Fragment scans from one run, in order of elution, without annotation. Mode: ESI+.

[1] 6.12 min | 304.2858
80.0085:39 105.0411:13
122.0358:10 135.0948:12
147.0877:15 154.9154:7
159.0733:12 165.0797:8
167.0732:11 173.0259:14
178.0095:7 183.0961:16
185.0707:11 185.1086:11
187.0912:8 190.9427:8
192.9010:11 209.1228:10
214.0914:7 214.1438:8
249.1154:8 304.2868:100

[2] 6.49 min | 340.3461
83.0823:7 84.0148:9
88.0394:11 93.0327:8
121.0778:6 124.9838:14
163.0450:8 184.0488:8
184.0741:8 224.0609:7
238.1036:7 264.2597:9
264.7544:6 282.3036:10
284.2774:10 295.8503:4
296.1376:7 296.1684:6
297.1393:8 299.1249:7
322.1022:7 340.3442:100

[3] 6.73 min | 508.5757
84.9909:9 86.0007:4
86.0579:4 89.0200:5
97.0633:4 120.0496:5
124.9683:4 135.0973:4
144.0733:4 167.0992:4
171.0833:4 240.2561:4
250.1493:5 254.2778:5
256.2791:8 258.2861:4
280.2990:5 373.9403:4
396.2687:4 473.2158:5
506.4737:4 508.5752:100

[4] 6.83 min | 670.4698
81.0519:28 118.0600:29
119.0560:29 133.0725:29
153.0603:31 153.0923:31
158.0796:29 184.0501:29
219.0864:29 223.0623:51
227.1078:91 233.1478:28
233.1812:29 244.2479:35
283.2433:39 283.3002:35
311.2386:28 311.2842:31
334.1968:56 339.2783:38
437.3501:40 670.4716:100

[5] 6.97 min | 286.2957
74.0770:13 77.8997:16
108.0562:14 119.0342:12
132.0706:14 145.9712:13
147.0386:12 148.0416:14
158.0420:14 169.0350:14
174.0451:13 175.0375:100
176.0459:16 183.0426:11
186.0379:12 188.0473:15
189.0608:15 200.0437:14
226.0953:13 231.0941:16
245.1186:15 284.2796:15

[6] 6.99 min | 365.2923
91.0182:29 109.0724:42
127.8995:15 148.9970:100
150.0032:30 181.1029:33
199.9480:37 251.0642:48
262.2406:16 278.1107:24
282.2938:28 284.2780:41
285.2778:23 307.1414:17
337.1928:31 365.2873:19

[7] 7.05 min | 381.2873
91.0200:18 109.0681:100
110.9370:12 125.9705:12
145.1770:11 149.0816:11
156.8868:20 158.1654:21
194.0101:11 198.1164:11
214.0713:12 215.1227:12
242.2618:16 246.0188:18
252.1119:10 253.1800:17
281.6927:12 285.2072:19
324.3004:14 336.3171:12
379.1981:11 379.3530:13

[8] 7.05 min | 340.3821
96.0529:9 105.0133:11
109.0703:11 123.0440:7
159.0985:13 161.0683:12
165.0314:7 184.0501:11
206.0495:13 210.1018:8
216.1095:9 222.0892:15
222.1189:14 250.8823:7
273.2516:10 296.1367:9
322.2594:8 325.2642:8
326.2293:9 328.8018:9
338.3289:17 340.3823:100

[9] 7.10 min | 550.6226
83.0514:10 105.0377:7
214.0828:6 254.2724:10
264.2628:6 270.2939:7
309.2701:6 327.1850:7
336.3607:7 354.9241:8
379.2057:8 384.1381:9
397.1393:9 411.3350:8
420.1521:7 494.5629:11
508.8335:7 519.4352:8
532.5381:8 534.6229:8
548.6251:7 550.6203:100

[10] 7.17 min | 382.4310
85.9675:11 123.0696:9
123.0882:9 172.0912:9
191.0804:7 220.7936:4
226.1701:6 233.7310:8
242.2572:6 270.3054:9
294.1229:6 300.1301:7
301.1125:10 302.3246:9
310.3693:7 324.3128:10
338.2956:10 366.2379:10
370.6874:6 382.4313:100

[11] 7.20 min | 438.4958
104.9136:4 109.0662:4
135.0904:4 156.1133:5
165.0596:5 195.1001:4
200.1759:4 213.0777:4
214.2411:4 228.0606:5
230.1038:4 240.1267:4
274.1431:5 283.2633:4
284.2077:4 309.1552:4
319.9120:4 373.2409:4
420.8946:4 427.6920:5
436.4690:4 438.4950:100

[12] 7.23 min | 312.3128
88.0382:18 99.9467:11
104.9991:7 131.0921:10
150.0567:7 156.1132:7
161.0228:7 169.9278:8
174.0450:8 175.0379:9
189.0929:7 194.0738:7
215.1956:9 218.1132:13
227.1037:12 256.0986:8
256.2443:29 257.2548:8
258.2443:7 272.1420:8
310.2955:7 312.3114:100

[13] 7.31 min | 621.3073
159.0575:28 213.1405:17
215.1194:21 223.0359:56
224.0382:36 241.0420:24
252.1844:18 271.1909:41
279.0978:100 297.1107:18
335.1641:24 350.1352:16
453.1185:55 454.1202:23
489.4039:16 509.1783:97
510.1873:33 511.1884:30
565.2444:31 619.3751:19
619.4772:35 621.3064:34

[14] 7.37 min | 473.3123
140.0437:4 147.0911:5
173.0078:6 196.9987:4
214.2577:4 229.0797:4
240.7556:4 249.0507:40
249.1095:4 250.0574:16
252.0742:4 305.1170:97
306.1188:25 341.2976:5
361.1826:100 362.1851:24
417.2462:14 418.2523:7
471.3561:6

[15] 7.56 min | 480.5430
104.0721:3 123.0508:3
124.0498:4 128.0457:3
137.0294:3 186.0597:3
210.1308:3 243.2706:3
255.1041:3 256.2858:3
280.2434:2 318.0480:3
339.2771:5 340.2812:3
366.1315:4 379.2372:2
380.1786:3 384.3336:3
420.3688:3 464.5208:3
465.5168:3 480.5433:100

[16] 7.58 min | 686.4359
97.0298:2 121.0690:2
184.0500:5 220.0906:2
221.0798:2 268.9729:2
349.2464:2 359.0185:4
423.2177:2 441.2013:4
496.2631:4 497.2563:3
521.4455:2 540.6517:2
552.3216:2 553.3292:5
554.3373:2 554.6779:2
609.3867:2 655.8109:2
666.4596:4 686.4351:100

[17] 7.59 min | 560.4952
86.0596:14 95.0653:14
101.0351:13 104.0739:11
119.0212:15 123.8901:14
124.9637:10 146.9720:12
177.0849:12 218.9006:13
221.1301:10 237.9224:12
246.0061:11 250.8442:11
255.9075:12 262.2338:12
339.2874:11 501.3264:12
517.4750:13 540.0372:12
544.4951:14 560.4977:100

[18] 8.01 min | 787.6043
86.0615:14 120.0429:15
157.0361:13 184.0497:84
185.0519:20 200.1194:16
201.0655:14 389.2122:15
493.7895:13 528.9979:19
568.8745:15 603.5375:22
605.5521:100 606.5465:26
628.8082:13 677.3514:15
679.5573:14 690.7184:14
724.7741:13 736.4340:14
777.6768:14 787.6041:18

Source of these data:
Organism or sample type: Homo sapiens
Acquired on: maXis
Preparation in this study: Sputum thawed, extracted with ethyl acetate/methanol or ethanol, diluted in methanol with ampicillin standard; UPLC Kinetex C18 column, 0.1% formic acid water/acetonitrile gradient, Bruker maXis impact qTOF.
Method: C18 reversed-phase, positive ESI, maXis qTOF
Material: sputum
Title: Cross Sectional CF Sputum Samples
Tags: cystic fibrosis, sputum
Repository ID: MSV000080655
